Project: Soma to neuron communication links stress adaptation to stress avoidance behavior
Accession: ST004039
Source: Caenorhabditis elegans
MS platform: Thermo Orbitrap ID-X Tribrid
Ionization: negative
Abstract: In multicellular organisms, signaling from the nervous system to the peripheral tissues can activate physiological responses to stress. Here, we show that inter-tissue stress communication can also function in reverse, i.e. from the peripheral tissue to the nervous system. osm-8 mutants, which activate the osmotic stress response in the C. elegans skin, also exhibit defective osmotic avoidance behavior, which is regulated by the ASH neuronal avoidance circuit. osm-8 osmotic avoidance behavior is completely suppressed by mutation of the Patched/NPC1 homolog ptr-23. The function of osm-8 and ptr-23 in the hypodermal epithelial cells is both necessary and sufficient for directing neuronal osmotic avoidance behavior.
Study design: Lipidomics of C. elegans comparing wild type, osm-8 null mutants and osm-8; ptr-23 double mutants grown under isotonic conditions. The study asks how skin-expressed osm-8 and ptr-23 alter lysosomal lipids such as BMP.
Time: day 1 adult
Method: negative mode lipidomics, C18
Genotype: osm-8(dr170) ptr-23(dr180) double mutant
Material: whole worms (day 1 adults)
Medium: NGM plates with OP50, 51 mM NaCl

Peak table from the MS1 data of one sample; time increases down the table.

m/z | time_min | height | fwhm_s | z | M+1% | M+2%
357.119 | 10.01 | 5.1e4 | 14 | - | - | -
376.206 | 10.01 | 5.0e4 | 12 | - | - | -
761.580 | 10.04 | 1.5e5 | 9 | 1 | 44 | -
730.502 | 10.04 | 1.0e5 | 6 | - | - | -
723.497 | 10.04 | 8.2e4 | 15 | - | - | -
515.322 | 10.04 | 6.4e4 | 301 | - | - | -
455.265 | 10.04 | 6.3e4 | 259 | - | - | -
362.190 | 10.04 | 5.2e4 | 18 | - | - | -
261.171 | 10.04 | 5.1e4 | 314 | - | - | -
733.502 | 10.06 | 2.1e5 | 8 | 1 | 49 | -
884.562 | 10.06 | 1.4e5 | 11 | 1 | 39 | -
1480.038 | 10.06 | 1.4e5 | 6 | 1 | 107 | -
766.537 | 10.06 | 1.1e5 | 15 | - | - | -
563.271 | 10.06 | 6.6e4 | 61 | - | - | -
327.108 | 10.06 | 5.5e4 | 23 | - | - | -
301.093 | 10.06 | 5.4e4 | 102 | - | - | -
415.161 | 10.06 | 5.2e4 | 126 | - | - | -
416.200 | 10.06 | 4.9e4 | 59 | - | - | -
491.213 | 10.06 | 4.8e4 | 84 | - | - | -
756.517 | 10.09 | 1.9e5 | 11 | 1 | 50 | -
818.494 | 10.09 | 1.8e5 | 9 | 1 | 64 | -
685.481 | 10.09 | 6.7e4 | 6 | - | - | -
551.307 | 10.09 | 5.0e4 | 15 | - | - | -
543.281 | 10.09 | 4.5e4 | 11 | - | - | -
589.322 | 10.11 | 1.3e5 | 17 | 1 | 45 | -
728.522 | 10.11 | 1.1e5 | 9 | - | - | -
501.234 | 10.11 | 1.0e5 | 47 | - | - | -
621.305 | 10.11 | 7.9e4 | 8 | - | - | -
745.402 | 10.11 | 7.1e4 | 9 | - | - | -
778.538 | 10.11 | 5.5e4 | 9 | - | - | -
344.179 | 10.11 | 5.4e4 | 12 | - | - | -
290.133 | 10.11 | 5.3e4 | 119 | - | - | -
389.145 | 10.11 | 5.1e4 | 67 | - | - | -
411.384 | 10.11 | 4.8e4 | 6 | - | - | -
648.324 | 10.14 | 3.4e5 | 9 | 1 | 39 | -
585.360 | 10.14 | 1.8e5 | 9 | - | - | -
667.332 | 10.14 | 1.5e5 | 9 | - | - | -
759.517 | 10.14 | 1.4e5 | 8 | - | - | -
343.249 | 10.14 | 1.2e5 | 27 | - | - | -
699.321 | 10.14 | 1.0e5 | 9 | - | - | -
669.473 | 10.14 | 8.9e4 | 9 | - | - | -
569.297 | 10.14 | 6.3e4 | 11 | - | - | -
543.317 | 10.14 | 6.1e4 | 67 | - | - | -
631.333 | 10.14 | 5.6e4 | 26 | - | - | -
453.358 | 10.14 | 5.5e4 | 125 | - | - | -
314.133 | 10.14 | 5.5e4 | 12 | - | - | -
321.192 | 10.14 | 5.5e4 | 96 | - | - | -
302.169 | 10.14 | 5.1e4 | 68 | - | - | -
457.317 | 10.14 | 4.7e4 | 102 | - | - | -
844.509 | 10.16 | 2.1e5 | 9 | 1 | 78 | -
731.386 | 10.16 | 1.5e5 | 12 | 1 | 56 | -
798.528 | 10.16 | 1.1e5 | 6 | - | - | -
661.344 | 10.16 | 9.0e4 | 12 | - | - | -
673.481 | 10.16 | 8.5e4 | 8 | - | - | -
411.202 | 10.16 | 6.5e4 | 545 | - | - | -
323.150 | 10.16 | 6.2e4 | 15 | - | - | -
435.187 | 10.16 | 6.1e4 | 12 | - | - | -
673.344 | 10.16 | 5.4e4 | 11 | - | - | -
605.318 | 10.16 | 5.1e4 | 44 | - | - | -
536.279 | 10.16 | 4.9e4 | 11 | - | - | -
469.317 | 10.16 | 4.7e4 | 18 | - | - | -
401.290 | 10.16 | 4.5e4 | 160 | - | - | -
692.323 | 10.19 | 8.2e4 | 8 | - | - | -
455.337 | 10.19 | 7.9e4 | 47 | - | - | -
739.573 | 10.19 | 6.9e4 | 8 | - | - | -
309.280 | 10.19 | 4.3e4 | 21 | - | - | -
399.238 | 10.21 | 1.1e5 | 469 | - | - | -
329.197 | 10.21 | 1.0e5 | 642 | - | - | -
793.607 | 10.21 | 7.3e4 | 6 | - | - | -
779.485 | 10.21 | 7.2e4 | 6 | - | - | -
358.195 | 10.21 | 7.2e4 | 269 | - | - | -
359.244 | 10.21 | 6.7e4 | 318 | - | - | -
316.148 | 10.21 | 6.7e4 | 225 | - | - | -
559.276 | 10.21 | 6.0e4 | 260 | - | - | -
934.578 | 10.24 | 1.3e5 | 14 | 1 | 56 | -
724.515 | 10.24 | 1.2e5 | 6 | - | - | -
410.364 | 10.24 | 9.7e4 | 8 | - | - | -
838.559 | 10.24 | 6.6e4 | 8 | - | - | -
551.271 | 10.24 | 5.5e4 | 56 | - | - | -
404.200 | 10.24 | 5.3e4 | 154 | - | - | -
446.247 | 10.24 | 4.6e4 | 21 | - | - | -
257.212 | 10.27 | 5.3e4 | 6 | - | - | -
861.548 | 10.29 | 2.4e5 | 9 | 1 | 49 | -
705.473 | 10.29 | 7.8e4 | 11 | 1 | 64 | -
415.161 | 10.29 | 5.1e4 | 37 | - | - | -
420.232 | 10.29 | 4.5e4 | 26 | - | - | -
791.563 | 10.32 | 1.7e5 | 9 | 1 | 34 | -
897.549 | 10.32 | 1.4e5 | 6 | - | - | -
427.306 | 10.32 | 8.3e4 | 177 | - | - | -
911.581 | 10.32 | 6.5e4 | 8 | - | - | -
388.205 | 10.32 | 5.9e4 | 87 | - | - | -
483.332 | 10.32 | 5.8e4 | 218 | - | - | -
722.463 | 10.32 | 5.4e4 | 8 | - | - | -
331.212 | 10.32 | 5.3e4 | 99 | - | - | -
439.306 | 10.32 | 4.8e4 | 30 | - | - | -
659.546 | 10.34 | 2.3e5 | 9 | 1 | 40 | -
685.481 | 10.34 | 9.7e4 | 9 | - | - | -
419.265 | 10.34 | 9.1e4 | 390 | - | - | -
577.286 | 10.34 | 5.7e4 | 12 | - | - | -
393.213 | 10.34 | 4.6e4 | 61 | - | - | -
662.476 | 10.37 | 2.8e5 | 8 | 1 | 46 | -
555.384 | 10.37 | 5.3e4 | 9 | - | - | -
437.239 | 10.37 | 5.0e4 | 32 | - | - | -
724.492 | 10.39 | 1.6e5 | 11 | 1 | 44 | -
315.075 | 10.39 | 4.3e4 | 6 | - | - | -
948.593 | 10.42 | 3.3e5 | 11 | 1 | 58 | 19
313.078 | 10.42 | 3.3e5 | 9 | - | - | -
297.047 | 10.42 | 9.6e4 | 9 | - | - | -
791.591 | 10.42 | 8.5e4 | 9 | - | - | -
311.113 | 10.42 | 6.1e4 | 139 | - | - | -
253.181 | 10.42 | 4.3e4 | 49 | - | - | -
403.233 | 10.44 | 1.5e5 | 669 | - | - | -
869.564 | 10.44 | 8.0e4 | 9 | - | - | -
314.078 | 10.44 | 5.2e4 | 9 | - | - | -
563.307 | 10.44 | 5.0e4 | 12 | - | - | -
760.513 | 10.47 | 2.3e5 | 9 | 1 | 44 | -
849.620 | 10.47 | 2.2e5 | 8 | 1 | 59 | -
764.544 | 10.47 | 7.1e4 | 8 | - | - | -
589.286 | 10.47 | 4.5e4 | 26 | - | - | -
381.192 | 10.47 | 4.4e4 | 18 | - | - | -
295.155 | 10.47 | 4.3e4 | 14 | - | - | -
787.630 | 10.49 | 2.6e5 | 8 | 1 | 48 | -
411.238 | 10.49 | 4.2e4 | 9 | - | - | -
467.447 | 10.52 | 2.5e5 | 8 | 1 | 32 | -
700.323 | 10.54 | 2.5e5 | 15 | 1 | 31 | -
598.305 | 10.54 | 1.6e5 | 11 | 1 | 36 | 24
453.395 | 10.54 | 1.2e5 | 9 | - | - | -
735.496 | 10.54 | 8.6e4 | 8 | - | - | -
439.379 | 10.54 | 4.7e4 | 29 | - | - | -
910.578 | 10.57 | 2.3e5 | 15 | 1 | 53 | -
421.330 | 10.57 | 9.7e4 | 8 | - | - | -
831.550 | 10.57 | 7.4e4 | 14 | - | - | -
766.538 | 10.57 | 6.7e4 | 14 | - | - | -
478.237 | 10.57 | 4.6e4 | 27 | - | - | -
389.254 | 10.57 | 4.3e4 | 140 | - | - | -
776.523 | 10.59 | 1.9e5 | 8 | 1 | 42 | -
814.559 | 10.59 | 9.9e4 | 14 | 1 | 59 | -
409.296 | 10.59 | 5.7e4 | 116 | - | - | -
362.190 | 10.59 | 5.2e4 | 29 | - | - | -
254.220 | 10.59 | 4.4e4 | 64 | - | - | -
427.343 | 10.62 | 6.7e4 | 78 | - | - | -
885.548 | 10.65 | 1.9e5 | 11 | 1 | 63 | -
754.537 | 10.65 | 7.7e4 | 11 | - | - | -
795.646 | 10.67 | 1.4e5 | 11 | - | - | -
778.538 | 10.67 | 9.9e4 | 9 | 1 | 50 | -
503.213 | 10.67 | 4.8e4 | 23 | - | - | -
479.249 | 10.67 | 4.7e4 | 47 | - | - | -
448.227 | 10.67 | 4.3e4 | 41 | - | - | -
798.528 | 10.70 | 1.0e5 | 8 | - | - | -
878.654 | 10.70 | 8.5e4 | 8 | - | - | -
782.533 | 10.70 | 7.9e4 | 9 | - | - | -
737.512 | 10.72 | 1.4e5 | 9 | - | - | -
743.486 | 10.72 | 1.0e5 | 8 | - | - | -
872.562 | 10.72 | 7.2e4 | 18 | 1 | 72 | -
577.323 | 10.72 | 4.7e4 | 56 | - | - | -
507.281 | 10.72 | 4.7e4 | 81 | - | - | -
545.333 | 10.72 | 4.7e4 | 75 | - | - | -
557.296 | 10.72 | 4.2e4 | 26 | - | - | -
744.518 | 10.75 | 1.8e5 | 12 | 1 | 50 | -
707.489 | 10.75 | 1.2e5 | 9 | 1 | 41 | -
662.476 | 10.75 | 7.3e4 | 6 | - | - | -
747.517 | 10.77 | 1.7e5 | 9 | 1 | 48 | -
898.577 | 10.80 | 1.9e5 | 9 | 1 | 52 | -
820.510 | 10.80 | 8.6e4 | 8 | - | - | -
664.396 | 10.80 | 6.7e4 | 6 | - | - | -
274.101 | 10.80 | 5.4e4 | 175 | - | - | -
517.229 | 10.80 | 5.2e4 | 75 | - | - | -
509.260 | 10.80 | 4.4e4 | 21 | - | - | -
517.302 | 10.82 | 1.1e5 | 312 | - | - | -
543.317 | 10.82 | 5.1e4 | 70 | - | - | -
289.993 | 10.82 | 4.8e4 | 52 | - | - | -
600.521 | 10.85 | 1.1e5 | 6 | - | - | -
792.553 | 10.85 | 8.8e4 | 6 | - | - | -
405.249 | 10.85 | 5.7e4 | 123 | - | - | -
836.544 | 10.85 | 5.6e4 | 6 | - | - | -
295.155 | 10.85 | 4.9e4 | 20 | - | - | -
460.263 | 10.85 | 4.4e4 | 35 | - | - | -
391.233 | 10.87 | 5.2e4 | 97 | - | - | -
513.343 | 10.87 | 4.8e4 | 38 | - | - | -
474.286 | 10.87 | 4.4e4 | 44 | - | - | -
288.117 | 10.87 | 4.2e4 | 26 | - | - | -
832.510 | 10.90 | 2.6e5 | 11 | 1 | 59 | -
784.549 | 10.90 | 6.5e4 | 20 | - | - | -
499.291 | 10.90 | 5.9e4 | 113 | - | - | -
573.291 | 10.90 | 5.5e4 | 129 | - | - | -
371.134 | 10.90 | 5.4e4 | 56 | - | - | -
483.369 | 10.90 | 5.1e4 | 52 | - | - | -
339.217 | 10.90 | 4.9e4 | 96 | - | - | -
270.252 | 10.90 | 4.4e4 | 21 | - | - | -
439.342 | 10.90 | 4.3e4 | 8 | - | - | -
861.548 | 10.92 | 1.0e5 | 8 | - | - | -
478.237 | 10.92 | 5.4e4 | 72 | - | - | -
381.301 | 10.92 | 4.6e4 | 58 | - | - | -
577.286 | 10.92 | 4.4e4 | 21 | - | - | -
561.255 | 10.92 | 4.4e4 | 29 | - | - | -
682.282 | 10.95 | 7.9e4 | 6 | - | - | -
808.512 | 10.95 | 6.3e4 | 49 | - | - | -
395.192 | 10.95 | 5.0e4 | 44 | - | - | -
813.547 | 10.95 | 4.7e4 | 8 | - | - | -
587.307 | 10.95 | 4.7e4 | 20 | - | - | -
